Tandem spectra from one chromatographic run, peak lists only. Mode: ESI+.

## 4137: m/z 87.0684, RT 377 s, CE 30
peak_list <- data.frame(mz_values = c(70.0653, 70.0293, 64.9394, 53.0387),
  intensity_values = c(100, 8, 8, 8))

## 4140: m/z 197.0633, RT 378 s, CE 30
peak_list <- data.frame(mz_values = c(197.0670, 153.0412, 115.0949, 101.0792, 100.0757),
  intensity_values = c(100, 1, 2, 5, 2))

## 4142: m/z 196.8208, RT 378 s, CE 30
peak_list <- data.frame(mz_values = c(153.0412, 115.0950, 108.0115, 101.0792, 100.0759),
  intensity_values = c(20, 52, 13, 100, 47))

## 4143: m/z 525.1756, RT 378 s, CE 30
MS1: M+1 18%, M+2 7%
peak_list <- data.frame(mz_values = c(330.1184, 168.0657, 150.0551),
  intensity_values = c(9, 100, 85))

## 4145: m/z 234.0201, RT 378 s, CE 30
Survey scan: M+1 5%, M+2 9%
peak_list <- data.frame(mz_values = c(234.0200, 213.6909),
  intensity_values = c(100, 2))

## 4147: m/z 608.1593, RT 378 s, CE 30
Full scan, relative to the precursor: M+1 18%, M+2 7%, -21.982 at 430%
peak_list <- data.frame(mz_values = c(413.1024, 218.0460),
  intensity_values = c(6, 100))

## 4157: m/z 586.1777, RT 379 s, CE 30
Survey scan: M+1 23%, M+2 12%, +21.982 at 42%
peak_list <- data.frame(mz_values = c(391.1210, 196.0641),
  intensity_values = c(7, 100))

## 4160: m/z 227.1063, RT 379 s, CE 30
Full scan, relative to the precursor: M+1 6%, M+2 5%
peak_list <- data.frame(mz_values = c(196.0641),
  intensity_values = c(100))

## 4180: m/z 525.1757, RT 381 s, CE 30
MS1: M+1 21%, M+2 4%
peak_list <- data.frame(mz_values = c(330.1189, 168.0658, 150.0552),
  intensity_values = c(8, 100, 88))

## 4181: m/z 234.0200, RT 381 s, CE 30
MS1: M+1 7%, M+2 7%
peak_list <- data.frame(mz_values = c(234.0201, 218.0381),
  intensity_values = c(100, 1))

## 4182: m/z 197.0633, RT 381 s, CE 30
peak_list <- data.frame(mz_values = c(197.0670, 153.0414, 115.0951, 101.0793, 100.0759),
  intensity_values = c(100, 1, 3, 5, 2))

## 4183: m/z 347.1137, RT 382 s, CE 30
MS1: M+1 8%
peak_list <- data.frame(mz_values = c(196.0641, 152.0569),
  intensity_values = c(5, 100))

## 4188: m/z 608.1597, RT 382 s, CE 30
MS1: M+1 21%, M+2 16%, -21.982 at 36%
peak_list <- data.frame(mz_values = c(413.1026, 218.0460),
  intensity_values = c(6, 100))

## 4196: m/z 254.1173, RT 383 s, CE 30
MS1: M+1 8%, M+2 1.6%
peak_list <- data.frame(mz_values = c(59.0607),
  intensity_values = c(100))

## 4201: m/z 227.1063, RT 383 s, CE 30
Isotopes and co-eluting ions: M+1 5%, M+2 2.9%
peak_list <- data.frame(mz_values = c(196.0641),
  intensity_values = c(100))

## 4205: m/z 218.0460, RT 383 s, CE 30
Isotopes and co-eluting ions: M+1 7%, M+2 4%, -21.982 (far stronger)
peak_list <- data.frame(mz_values = c(218.0461, 114.0915),
  intensity_values = c(100, 2))

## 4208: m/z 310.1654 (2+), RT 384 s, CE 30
peak_list <- data.frame(mz_values = c(333.1292, 332.1258, 310.1651, 252.0952, 251.0917, 229.1313, 207.0655, 144.1021, 126.0677, 114.5654, 92.5522, 59.0733, 58.0655),
  intensity_values = c(5, 38, 84, 8, 100, 5, 4, 7, 12, 12, 5, 13, 5))

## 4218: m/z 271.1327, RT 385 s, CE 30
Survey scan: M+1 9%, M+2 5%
peak_list <- data.frame(mz_values = c(196.0641, 76.0758, 58.0655),
  intensity_values = c(100, 91, 22))

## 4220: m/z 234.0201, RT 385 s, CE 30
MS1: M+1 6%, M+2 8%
peak_list <- data.frame(mz_values = c(234.0201, 85.9025),
  intensity_values = c(100, 1))

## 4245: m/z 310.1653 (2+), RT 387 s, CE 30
peak_list <- data.frame(mz_values = c(333.1297, 332.1259, 310.1654, 252.0943, 251.0917, 229.1312, 185.1414, 170.0579, 144.1021, 126.0677, 114.5654, 92.5522, 59.0733, 58.0655),
  intensity_values = c(6, 57, 100, 4, 70, 7, 7, 5, 12, 18, 17, 8, 19, 7))

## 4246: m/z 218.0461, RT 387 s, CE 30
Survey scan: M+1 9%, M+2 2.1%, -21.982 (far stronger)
peak_list <- data.frame(mz_values = c(218.0462, 114.0916),
  intensity_values = c(100, 2))

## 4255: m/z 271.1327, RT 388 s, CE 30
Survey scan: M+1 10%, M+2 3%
peak_list <- data.frame(mz_values = c(196.0641, 76.0758, 58.0655),
  intensity_values = c(100, 94, 23))

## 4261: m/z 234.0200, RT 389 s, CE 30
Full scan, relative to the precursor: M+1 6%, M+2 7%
peak_list <- data.frame(mz_values = c(234.0201, 218.0300),
  intensity_values = c(100, 1))

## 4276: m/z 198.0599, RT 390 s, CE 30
peak_list <- data.frame(mz_values = c(198.0591, 114.0915, 100.0759, 97.1010, 83.0857, 69.0699),
  intensity_values = c(100, 4, 10, 3, 5, 3))

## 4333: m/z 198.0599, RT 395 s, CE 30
peak_list <- data.frame(mz_values = c(198.0592, 114.0915, 100.0759, 83.0857),
  intensity_values = c(100, 5, 9, 3))

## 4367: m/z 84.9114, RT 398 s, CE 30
peak_list <- data.frame(mz_values = c(84.9114, 71.0729, 57.0339),
  intensity_values = c(100, 1, 1))

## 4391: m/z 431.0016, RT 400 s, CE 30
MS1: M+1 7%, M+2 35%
peak_list <- data.frame(mz_values = c(84.9114),
  intensity_values = c(100))

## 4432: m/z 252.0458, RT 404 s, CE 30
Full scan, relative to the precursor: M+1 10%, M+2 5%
peak_list <- data.frame(mz_values = c(218.8462, 138.1283, 96.0811, 61.9994),
  intensity_values = c(36, 44, 100, 22))

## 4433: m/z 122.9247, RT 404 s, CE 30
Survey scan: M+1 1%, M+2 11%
peak_list <- data.frame(mz_values = c(119.3395, 90.5852, 80.0495, 78.4725, 58.6040),
  intensity_values = c(47, 41, 100, 38, 42))

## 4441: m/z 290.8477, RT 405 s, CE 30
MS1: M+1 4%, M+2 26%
peak_list <- data.frame(mz_values = c(206.8862, 122.9246),
  intensity_values = c(8, 100))

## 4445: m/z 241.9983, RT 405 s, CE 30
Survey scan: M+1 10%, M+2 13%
peak_list <- data.frame(mz_values = c(241.9982, 60.4971),
  intensity_values = c(100, 1))

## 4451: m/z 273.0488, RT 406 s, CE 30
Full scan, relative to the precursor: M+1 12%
peak_list <- data.frame(mz_values = c(273.0492, 146.0600, 118.9607, 110.1331),
  intensity_values = c(100, 5, 4, 4))

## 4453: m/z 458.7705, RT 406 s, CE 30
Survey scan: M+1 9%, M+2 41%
peak_list <- data.frame(mz_values = c(290.8475, 206.8862, 122.9247),
  intensity_values = c(6, 55, 100))

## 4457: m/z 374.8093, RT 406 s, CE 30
peak_list <- data.frame(mz_values = c(214.0483, 206.8862, 122.9247),
  intensity_values = c(6, 46, 100))

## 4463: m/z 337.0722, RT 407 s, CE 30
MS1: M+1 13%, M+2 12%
peak_list <- data.frame(mz_values = c(337.0721, 273.0732),
  intensity_values = c(100, 2))

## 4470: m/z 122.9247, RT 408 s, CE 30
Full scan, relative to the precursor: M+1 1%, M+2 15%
peak_list <- data.frame(mz_values = c(91.4045, 65.9572, 58.2143, 54.7521, 52.2845),
  intensity_values = c(100, 94, 96, 97, 91))

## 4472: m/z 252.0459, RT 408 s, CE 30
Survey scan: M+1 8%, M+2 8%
peak_list <- data.frame(mz_values = c(217.7464, 119.0970, 114.1500, 104.1248),
  intensity_values = c(100, 24, 25, 24))

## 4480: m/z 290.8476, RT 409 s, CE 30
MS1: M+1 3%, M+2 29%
peak_list <- data.frame(mz_values = c(206.8861, 122.9247),
  intensity_values = c(7, 100))

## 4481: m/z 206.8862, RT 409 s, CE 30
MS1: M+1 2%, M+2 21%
peak_list <- data.frame(mz_values = c(122.9246),
  intensity_values = c(100))

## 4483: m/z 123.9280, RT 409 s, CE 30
peak_list <- data.frame(mz_values = c(94.9386),
  intensity_values = c(100))

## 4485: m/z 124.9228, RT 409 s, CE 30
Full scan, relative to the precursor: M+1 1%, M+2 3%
peak_list <- data.frame(mz_values = c(85.3209, 79.8805, 70.1318, 65.4287),
  intensity_values = c(99, 86, 100, 84))

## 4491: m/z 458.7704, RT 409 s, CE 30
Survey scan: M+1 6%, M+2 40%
peak_list <- data.frame(mz_values = c(290.8477, 206.8862, 122.9246),
  intensity_values = c(6, 54, 100))

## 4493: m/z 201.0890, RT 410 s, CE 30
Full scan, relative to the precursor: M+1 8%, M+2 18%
peak_list <- data.frame(mz_values = c(180.4448, 175.6964, 162.3647, 82.0079, 75.1658),
  intensity_values = c(89, 98, 91, 91, 100))

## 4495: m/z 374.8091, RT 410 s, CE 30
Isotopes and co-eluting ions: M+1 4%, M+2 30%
peak_list <- data.frame(mz_values = c(206.8862, 122.9247),
  intensity_values = c(39, 100))

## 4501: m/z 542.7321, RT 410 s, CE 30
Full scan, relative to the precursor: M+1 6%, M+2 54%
peak_list <- data.frame(mz_values = c(290.8475, 206.8862, 122.9246),
  intensity_values = c(40, 98, 100))

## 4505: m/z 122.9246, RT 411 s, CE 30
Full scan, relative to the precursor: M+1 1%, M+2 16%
peak_list <- data.frame(mz_values = c(91.1770, 79.2630, 64.2127, 50.3216),
  intensity_values = c(92, 100, 83, 76))

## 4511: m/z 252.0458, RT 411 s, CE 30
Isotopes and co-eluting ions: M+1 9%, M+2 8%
peak_list <- data.frame(mz_values = c(221.3668, 216.7339, 198.5247, 167.1590, 83.5757, 75.5900, 58.6793, 54.7351),
  intensity_values = c(22, 100, 26, 23, 21, 26, 22, 20))

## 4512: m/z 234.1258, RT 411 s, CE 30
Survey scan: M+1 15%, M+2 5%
peak_list <- data.frame(mz_values = c(234.1258, 170.1003, 69.0702),
  intensity_values = c(100, 75, 25))

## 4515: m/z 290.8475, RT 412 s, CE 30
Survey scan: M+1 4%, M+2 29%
peak_list <- data.frame(mz_values = c(206.8862, 122.9246),
  intensity_values = c(9, 100))

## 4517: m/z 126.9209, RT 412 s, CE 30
peak_list <- data.frame(mz_values = c(97.7127, 81.6301, 57.7168, 52.9780),
  intensity_values = c(100, 90, 87, 90))

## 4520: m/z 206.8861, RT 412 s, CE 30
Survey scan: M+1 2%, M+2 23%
peak_list <- data.frame(mz_values = c(122.9247),
  intensity_values = c(100))

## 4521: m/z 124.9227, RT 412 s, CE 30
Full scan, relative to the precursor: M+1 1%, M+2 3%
peak_list <- data.frame(mz_values = c(121.2033, 106.9561, 100.8467, 92.5531, 78.8931),
  intensity_values = c(67, 73, 90, 100, 81))

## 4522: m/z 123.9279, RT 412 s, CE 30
peak_list <- data.frame(mz_values = c(113.8504, 101.4367, 67.2062, 60.2796),
  intensity_values = c(98, 95, 100, 98))

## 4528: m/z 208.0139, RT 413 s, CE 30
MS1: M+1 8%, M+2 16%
peak_list <- data.frame(mz_values = c(208.0139, 123.9281, 122.9246),
  intensity_values = c(55, 94, 100))

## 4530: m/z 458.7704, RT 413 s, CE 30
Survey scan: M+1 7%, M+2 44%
peak_list <- data.frame(mz_values = c(290.8477, 206.8862, 122.9246),
  intensity_values = c(5, 49, 100))

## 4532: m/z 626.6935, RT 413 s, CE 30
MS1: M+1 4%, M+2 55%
peak_list <- data.frame(mz_values = c(290.8475, 206.8861, 122.9246),
  intensity_values = c(74, 100, 88))

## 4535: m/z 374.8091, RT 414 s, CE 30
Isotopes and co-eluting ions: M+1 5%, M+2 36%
peak_list <- data.frame(mz_values = c(206.8862, 122.9246),
  intensity_values = c(41, 100))

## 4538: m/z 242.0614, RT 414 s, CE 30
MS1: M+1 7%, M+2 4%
peak_list <- data.frame(mz_values = c(242.0612, 112.9005, 54.9330),
  intensity_values = c(100, 15, 15))

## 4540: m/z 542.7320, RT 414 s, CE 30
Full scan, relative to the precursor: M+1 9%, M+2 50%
peak_list <- data.frame(mz_values = c(290.8476, 206.8862, 122.9247),
  intensity_values = c(29, 77, 100))

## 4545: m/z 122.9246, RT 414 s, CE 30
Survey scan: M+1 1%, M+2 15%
peak_list <- data.frame(mz_values = c(86.6563, 68.5590, 63.9822, 59.2730, 57.5293, 56.8435),
  intensity_values = c(97, 82, 94, 91, 100, 95))

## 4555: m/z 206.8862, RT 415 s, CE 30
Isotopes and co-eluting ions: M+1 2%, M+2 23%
peak_list <- data.frame(mz_values = c(122.9246),
  intensity_values = c(100))

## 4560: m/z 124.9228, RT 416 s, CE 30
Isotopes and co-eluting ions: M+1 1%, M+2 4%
peak_list <- data.frame(mz_values = c(72.7598, 50.9242),
  intensity_values = c(83, 100))

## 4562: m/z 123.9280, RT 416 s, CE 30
peak_list <- data.frame(mz_values = c(124.0874, 124.0395),
  intensity_values = c(91, 100))

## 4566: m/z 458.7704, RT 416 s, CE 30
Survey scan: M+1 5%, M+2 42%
peak_list <- data.frame(mz_values = c(290.8475, 206.8862, 122.9246),
  intensity_values = c(6, 56, 100))

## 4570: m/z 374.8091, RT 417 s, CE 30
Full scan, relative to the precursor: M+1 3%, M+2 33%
peak_list <- data.frame(mz_values = c(206.8862, 122.9247),
  intensity_values = c(45, 100))

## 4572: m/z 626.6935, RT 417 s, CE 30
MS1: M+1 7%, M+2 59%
peak_list <- data.frame(mz_values = c(290.8475, 206.8861, 122.9246),
  intensity_values = c(61, 85, 100))

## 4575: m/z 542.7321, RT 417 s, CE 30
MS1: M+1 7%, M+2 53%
peak_list <- data.frame(mz_values = c(290.8476, 206.8863, 122.9247),
  intensity_values = c(28, 77, 100))

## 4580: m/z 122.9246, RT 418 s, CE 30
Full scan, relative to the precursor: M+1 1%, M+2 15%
peak_list <- data.frame(mz_values = c(118.3614, 115.2662, 55.7405, 55.4175),
  intensity_values = c(85, 71, 100, 83))

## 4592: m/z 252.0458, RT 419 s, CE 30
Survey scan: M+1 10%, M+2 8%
peak_list <- data.frame(mz_values = c(217.6597, 217.6387, 154.5867, 108.6070, 72.0808, 68.9514),
  intensity_values = c(77, 100, 56, 49, 57, 43))

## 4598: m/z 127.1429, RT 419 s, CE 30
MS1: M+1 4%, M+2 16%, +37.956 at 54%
peak_list <- data.frame(mz_values = c(127.1429, 68.1296, 66.1156),
  intensity_values = c(100, 18, 7))

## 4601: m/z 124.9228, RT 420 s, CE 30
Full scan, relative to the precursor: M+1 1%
peak_list <- data.frame(mz_values = c(85.2251, 82.0651, 67.1656, 51.2274),
  intensity_values = c(9, 100, 9, 9))

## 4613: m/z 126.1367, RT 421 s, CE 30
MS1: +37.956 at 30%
peak_list <- data.frame(mz_values = c(126.1366, 68.1296, 67.1234, 66.1156, 65.1093),
  intensity_values = c(100, 2, 17, 3, 6))

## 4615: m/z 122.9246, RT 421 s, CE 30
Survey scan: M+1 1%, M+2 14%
peak_list <- data.frame(mz_values = c(74.9118, 72.0787, 63.6234, 62.2730, 59.2693, 54.3015, 52.8516, 51.6531),
  intensity_values = c(100, 99, 88, 90, 93, 87, 96, 83))

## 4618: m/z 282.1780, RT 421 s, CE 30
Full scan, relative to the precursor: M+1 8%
peak_list <- data.frame(mz_values = c(165.0988, 156.0422),
  intensity_values = c(99, 100))

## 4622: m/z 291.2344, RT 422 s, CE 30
peak_list <- data.frame(mz_values = c(206.8863, 165.0988, 122.9246),
  intensity_values = c(6, 100, 72))

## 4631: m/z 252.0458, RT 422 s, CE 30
peak_list <- data.frame(mz_values = c(243.7962, 159.0501, 112.8467),
  intensity_values = c(100, 100, 92))

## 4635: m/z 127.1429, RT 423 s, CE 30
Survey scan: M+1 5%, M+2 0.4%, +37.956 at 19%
peak_list <- data.frame(mz_values = c(127.1429, 68.1297, 66.1156),
  intensity_values = c(100, 18, 8))

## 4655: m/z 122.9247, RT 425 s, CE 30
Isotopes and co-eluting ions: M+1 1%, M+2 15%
peak_list <- data.frame(mz_values = c(102.0407, 96.0441, 80.0496),
  intensity_values = c(21, 23, 100))

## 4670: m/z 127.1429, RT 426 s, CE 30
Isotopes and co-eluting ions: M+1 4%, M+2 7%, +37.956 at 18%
peak_list <- data.frame(mz_values = c(127.1429, 68.1297, 66.1156),
  intensity_values = c(100, 18, 7))

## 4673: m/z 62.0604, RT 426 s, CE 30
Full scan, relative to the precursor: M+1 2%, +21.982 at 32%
peak_list <- data.frame(mz_values = c(62.0604),
  intensity_values = c(100))

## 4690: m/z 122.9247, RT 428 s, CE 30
peak_list <- data.frame(mz_values = c(105.0362, 85.9165, 80.0495),
  intensity_values = c(59, 54, 100))

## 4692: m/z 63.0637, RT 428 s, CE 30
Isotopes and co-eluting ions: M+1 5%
peak_list <- data.frame(mz_values = c(63.0636, 55.4357, 51.1677),
  intensity_values = c(100, 4, 3))

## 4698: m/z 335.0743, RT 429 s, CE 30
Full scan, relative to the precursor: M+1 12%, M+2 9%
peak_list <- data.frame(mz_values = c(335.0742, 282.3401, 260.2784, 161.0956, 127.0393, 112.9181, 109.0286, 81.0338, 69.0336),
  intensity_values = c(100, 4, 4, 5, 6, 4, 6, 4, 5))

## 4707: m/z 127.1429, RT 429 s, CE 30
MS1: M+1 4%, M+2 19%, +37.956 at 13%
peak_list <- data.frame(mz_values = c(127.1429, 68.1297, 66.1156),
  intensity_values = c(100, 19, 7))

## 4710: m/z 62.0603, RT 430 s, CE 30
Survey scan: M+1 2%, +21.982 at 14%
peak_list <- data.frame(mz_values = c(62.0603, 57.2895),
  intensity_values = c(100, 1))

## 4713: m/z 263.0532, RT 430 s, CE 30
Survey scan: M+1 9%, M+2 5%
peak_list <- data.frame(mz_values = c(263.0532, 97.0110, 94.9298, 55.8974),
  intensity_values = c(100, 3, 5, 3))

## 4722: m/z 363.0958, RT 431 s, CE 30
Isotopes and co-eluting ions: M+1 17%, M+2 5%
peak_list <- data.frame(mz_values = c(363.0957, 213.8822),
  intensity_values = c(100, 4))

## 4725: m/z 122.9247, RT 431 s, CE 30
peak_list <- data.frame(mz_values = c(96.0447, 80.0496, 79.9762, 59.9259),
  intensity_values = c(14, 100, 17, 14))

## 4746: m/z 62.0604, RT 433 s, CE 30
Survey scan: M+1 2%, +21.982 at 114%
peak_list <- data.frame(mz_values = c(62.0603),
  intensity_values = c(100))

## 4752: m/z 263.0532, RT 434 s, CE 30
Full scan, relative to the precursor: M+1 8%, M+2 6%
peak_list <- data.frame(mz_values = c(263.0536, 212.8299, 212.8040, 116.8411),
  intensity_values = c(100, 12, 74, 7))

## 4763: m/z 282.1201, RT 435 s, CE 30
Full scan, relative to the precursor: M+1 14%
peak_list <- data.frame(mz_values = c(282.1200, 150.0776),
  intensity_values = c(14, 100))

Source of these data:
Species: Arabidopsis thaliana
Acquired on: Thermo Q Exactive HF hybrid Orbitrap
Material: plant tissue
Method: HILIC amide, positive mode
Dataset: Arabidopsis Nit1 knockout metabolomics
